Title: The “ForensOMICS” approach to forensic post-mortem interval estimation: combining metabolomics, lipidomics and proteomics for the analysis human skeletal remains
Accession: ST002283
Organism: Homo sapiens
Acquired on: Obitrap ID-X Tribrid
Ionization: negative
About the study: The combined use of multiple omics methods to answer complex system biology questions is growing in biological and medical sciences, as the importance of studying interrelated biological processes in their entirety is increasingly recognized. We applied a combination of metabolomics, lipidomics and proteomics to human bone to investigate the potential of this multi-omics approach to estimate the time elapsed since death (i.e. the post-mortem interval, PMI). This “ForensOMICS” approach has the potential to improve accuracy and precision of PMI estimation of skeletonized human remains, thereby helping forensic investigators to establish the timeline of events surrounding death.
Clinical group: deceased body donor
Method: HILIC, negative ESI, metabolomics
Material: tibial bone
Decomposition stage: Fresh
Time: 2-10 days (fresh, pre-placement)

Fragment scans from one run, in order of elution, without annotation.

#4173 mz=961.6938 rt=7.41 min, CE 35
(148.849,22)
(151.806,21)
(153.913,21)
(172.951,21)
(194.866,24)
(253.216,100)
(255.231,49)
(277.690,25)
(281.247,79)
(293.210,58)
(309.206,58)
(655.521,29)
(776.104,32)
(921.375,30)

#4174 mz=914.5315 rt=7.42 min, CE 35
(112.985,86)
(125.097,19)
(136.858,17)
(243.123,27)
(281.247,31)
(282.251,24)
(436.963,24)
(780.554,25)
(786.729,27)
(846.651,100)
(868.603,40)

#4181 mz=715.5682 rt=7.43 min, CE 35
(251.288,89)
(352.937,89)
(352.961,95)
(565.254,100)

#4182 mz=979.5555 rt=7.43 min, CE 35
(102.979,19)
(112.985,100)
(118.843,20)
(130.920,24)
(139.083,25)
(144.131,24)
(165.149,32)
(208.770,32)
(245.128,32)
(255.231,51)
(360.180,35)
(395.953,35)
(412.686,41)
(483.265,39)
(639.668,39)
(770.321,47)

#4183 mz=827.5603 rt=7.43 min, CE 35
(96.959,100)
(96.969,31)
(263.716,39)
(362.354,39)
(367.790,37)
(401.694,37)
(814.609,44)
(827.561,68)

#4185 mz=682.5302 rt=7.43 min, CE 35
(105.908,86)
(197.183,81)
(198.847,83)
(239.988,89)
(254.115,100)
(411.163,89)
(521.047,96)
(529.947,80)
(596.236,89)

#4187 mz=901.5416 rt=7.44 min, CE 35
(102.122,36)
(138.821,51)
(204.081,71)
(362.702,58)
(560.725,84)
(715.573,100)

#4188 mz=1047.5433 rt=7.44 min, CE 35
(112.985,79)
(127.869,54)
(134.077,64)
(140.883,57)
(167.817,81)
(226.955,89)
(378.007,79)
(485.653,87)
(548.818,100)
(651.737,91)
(799.281,99)

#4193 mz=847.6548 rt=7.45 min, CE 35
(95.109,2)
(112.985,18)
(124.025,3)
(181.122,10)
(182.126,4)
(199.132,5)
(225.112,11)
(226.115,7)
(277.887,4)
(281.247,30)
(282.251,18)
(283.253,5)
(317.160,4)
(330.924,4)
(369.264,3)
(380.043,4)
(455.108,4)
(470.891,4)
(553.346,4)
(582.407,11)
(583.411,15)
(669.565,4)
(795.039,3)
(820.235,4)
(847.656,100)

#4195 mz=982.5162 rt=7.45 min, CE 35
(115.126,49)
(188.947,70)
(199.037,64)
(227.211,66)
(261.943,79)
(618.920,82)
(637.501,85)
(654.553,100)
(674.190,100)

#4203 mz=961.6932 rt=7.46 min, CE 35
(98.132,11)
(100.920,11)
(104.105,12)
(138.907,18)
(143.826,15)
(183.052,15)
(193.802,15)
(194.817,17)
(241.891,18)
(250.061,19)
(253.216,39)
(255.231,37)
(255.962,20)
(281.247,100)
(282.763,20)
(346.864,17)
(362.759,24)
(384.295,24)
(420.063,19)
(473.137,20)
(727.239,19)
(761.060,20)
(831.954,24)

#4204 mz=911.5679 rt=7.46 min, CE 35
(108.059,6)
(112.985,100)
(162.977,8)
(180.972,13)
(181.230,10)
(211.120,10)
(236.116,10)
(252.119,11)
(406.097,11)
(439.468,10)
(458.494,12)
(551.585,13)
(715.572,64)

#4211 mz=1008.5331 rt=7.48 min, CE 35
(104.006,28)
(112.985,100)
(136.898,32)
(261.870,57)
(281.247,43)
(599.538,51)

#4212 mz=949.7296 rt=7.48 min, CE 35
(103.915,36)
(115.076,48)
(119.030,55)
(129.916,59)
(181.231,63)
(186.026,59)
(255.231,66)
(256.762,63)
(261.912,62)
(277.851,64)
(278.219,71)
(281.248,100)
(282.248,58)
(424.792,66)
(499.565,68)
(623.776,75)
(670.258,94)

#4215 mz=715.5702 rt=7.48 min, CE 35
(133.876,50)
(298.898,52)
(417.817,48)
(529.418,50)
(549.032,51)
(715.579,100)

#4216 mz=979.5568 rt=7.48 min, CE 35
(102.906,26)
(103.085,32)
(112.132,26)
(112.985,100)
(115.076,49)
(120.044,26)
(162.158,36)
(255.231,64)
(271.255,41)
(281.247,62)
(297.195,44)
(609.758,49)
(911.695,47)

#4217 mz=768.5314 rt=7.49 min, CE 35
(85.018,14)
(101.856,13)
(116.943,18)
(147.833,22)
(160.976,24)
(211.012,28)
(255.232,53)
(630.429,30)
(716.578,100)
(718.534,46)
(722.562,77)
(761.015,32)

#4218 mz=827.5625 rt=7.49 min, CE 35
(96.959,13)
(168.042,16)
(187.060,5)
(223.935,6)
(345.160,6)
(377.349,5)
(398.205,6)
(499.269,6)
(583.755,6)
(767.605,100)

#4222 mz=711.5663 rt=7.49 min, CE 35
(83.002,32)
(94.864,27)
(125.097,75)
(227.202,32)
(229.928,28)
(233.943,33)
(255.234,39)
(256.236,44)
(366.096,26)
(405.453,31)
(439.779,31)
(448.091,28)
(501.370,39)
(559.695,27)
(636.498,28)
(641.383,33)
(711.569,100)

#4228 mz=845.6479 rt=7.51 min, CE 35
(97.010,9)
(97.013,9)
(104.097,10)
(110.923,14)
(114.863,12)
(121.083,12)
(133.831,12)
(160.823,15)
(181.123,33)
(189.788,16)
(225.112,19)
(253.215,23)
(255.230,17)
(281.247,100)
(282.250,23)
(582.408,31)
(583.414,52)
(642.413,20)
(770.708,21)
(787.629,23)
(812.666,20)

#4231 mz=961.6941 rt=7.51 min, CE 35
(97.100,14)
(98.855,13)
(121.060,14)
(129.167,18)
(174.955,34)
(253.216,33)
(255.232,72)
(281.247,100)
(282.251,29)
(291.195,28)
(292.944,25)
(293.211,29)
(301.742,21)
(309.207,25)
(367.991,21)
(398.183,24)
(459.324,26)
(621.511,26)
(653.390,29)

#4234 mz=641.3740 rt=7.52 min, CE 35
(81.883,16)
(84.051,21)
(98.018,18)
(100.852,16)
(105.058,15)
(155.981,17)
(219.749,17)
(271.883,18)
(404.148,18)
(436.264,24)
(465.271,93)
(468.287,19)
(471.875,18)
(507.322,91)
(559.886,19)
(597.369,100)
(639.381,19)

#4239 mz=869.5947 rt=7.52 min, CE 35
(93.987,22)
(112.985,100)
(136.902,35)
(150.128,36)
(162.056,38)
(281.246,63)
(341.042,45)
(476.120,51)
(498.786,49)
(654.187,50)
(667.718,48)
(741.585,83)

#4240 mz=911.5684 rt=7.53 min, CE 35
(104.086,36)
(112.985,100)
(119.147,39)
(120.098,43)
(124.955,49)
(139.927,47)
(150.914,49)
(176.216,64)
(255.232,67)
(400.780,59)
(421.073,65)
(466.198,64)
(533.239,67)
(868.375,83)

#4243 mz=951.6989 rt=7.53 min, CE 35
(99.066,2)
(114.156,3)
(125.096,5)
(195.142,4)
(240.114,5)
(255.232,10)
(281.246,5)
(447.040,4)
(534.920,5)
(694.376,5)
(736.865,5)
(787.828,5)
(951.694,100)

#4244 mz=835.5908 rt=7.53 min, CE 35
(108.883,6)
(119.066,6)
(134.165,7)
(205.989,9)
(255.232,15)
(308.937,9)
(351.686,10)
(513.618,10)
(692.905,10)
(699.558,100)
(765.655,9)
(789.608,44)

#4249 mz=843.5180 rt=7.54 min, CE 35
(97.040,10)
(112.985,67)
(140.005,11)
(166.974,11)
(205.207,15)
(271.897,12)
(281.247,41)
(325.983,14)
(343.843,12)
(372.274,15)
(381.387,14)
(451.447,14)
(638.235,14)
(713.773,13)
(715.573,55)
(775.532,100)

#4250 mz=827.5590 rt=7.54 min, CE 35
(168.042,15)
(767.604,100)

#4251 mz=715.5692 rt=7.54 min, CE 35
(166.027,95)
(166.035,83)
(182.229,94)
(233.762,81)
(248.142,97)
(259.765,83)
(264.218,91)
(302.161,98)
(346.090,90)
(547.554,97)
(598.251,100)
(603.525,97)

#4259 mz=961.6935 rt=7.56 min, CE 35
(115.076,14)
(121.870,12)
(169.985,16)
(182.808,15)
(187.096,16)
(197.853,18)
(253.215,27)
(255.231,47)
(281.247,100)
(295.227,19)
(418.368,20)
(499.449,20)
(677.052,21)
(812.509,18)
(819.174,21)

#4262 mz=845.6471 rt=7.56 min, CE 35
(92.082,28)
(137.839,26)
(183.138,50)
(192.237,31)
(259.844,35)
(281.247,100)
(306.906,34)
(583.417,43)

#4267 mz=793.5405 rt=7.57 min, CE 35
(97.065,4)
(111.081,34)
(127.076,5)
(155.107,8)
(171.101,5)
(173.081,28)
(173.088,4)
(229.107,21)
(231.988,6)
(247.117,14)
(252.924,5)
(253.216,21)
(255.231,54)
(279.231,28)
(281.247,31)
(379.673,5)
(383.153,5)
(425.520,5)
(485.347,41)
(509.346,17)
(511.362,9)
(529.373,10)
(741.593,10)
(747.575,100)
(793.532,40)

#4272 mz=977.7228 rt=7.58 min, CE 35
(114.884,4)
(115.076,6)
(145.874,5)
(171.102,7)
(208.019,6)
(221.081,7)
(253.216,8)
(255.231,14)
(271.231,7)
(279.229,7)
(281.247,22)
(283.263,13)
(409.010,7)
(791.638,8)
(837.857,7)
(977.709,100)

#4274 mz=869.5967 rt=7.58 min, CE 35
(102.927,20)
(112.985,68)
(151.833,24)
(158.129,32)
(185.823,35)
(281.247,37)
(403.143,40)
(477.578,43)
(478.335,42)
(707.264,35)
(741.588,70)
(801.548,100)

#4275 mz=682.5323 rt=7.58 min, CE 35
(81.393,13)
(92.763,12)
(93.126,11)
(107.813,14)
(147.287,13)
(147.295,14)
(147.305,40)
(147.316,47)
(147.326,23)
(147.334,15)
(147.352,11)
(173.406,100)
(214.989,13)
(255.314,12)
(283.591,12)
(398.541,14)

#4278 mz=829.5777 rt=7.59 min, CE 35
(91.122,1)
(97.065,2)
(118.987,2)
(125.096,33)
(149.810,3)
(177.827,2)
(187.096,11)
(209.078,3)
(243.122,7)
(253.215,13)
(255.231,9)
(261.132,8)
(279.231,8)
(281.247,27)
(482.709,3)
(519.327,5)
(525.375,5)
(528.615,3)
(547.357,5)
(550.281,3)
(686.466,3)
(690.464,3)
(761.589,25)
(769.608,18)
(829.577,100)

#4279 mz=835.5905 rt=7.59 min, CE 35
(114.865,9)
(120.988,8)
(128.108,8)
(134.991,9)
(135.930,10)
(144.882,10)
(150.191,10)
(153.156,9)
(203.887,10)
(255.232,19)
(281.247,23)
(616.071,14)
(699.558,100)
(789.609,83)
(795.229,13)

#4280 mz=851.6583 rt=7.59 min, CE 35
(168.042,13)
(793.619,100)

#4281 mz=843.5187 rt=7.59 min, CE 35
(210.822,42)
(453.530,57)
(560.522,40)
(775.533,100)

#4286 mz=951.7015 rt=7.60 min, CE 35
(96.960,10)
(99.932,7)
(114.915,6)
(281.246,14)
(333.900,9)
(395.249,9)
(472.786,9)
(543.192,9)
(737.636,10)
(836.658,9)
(951.694,100)
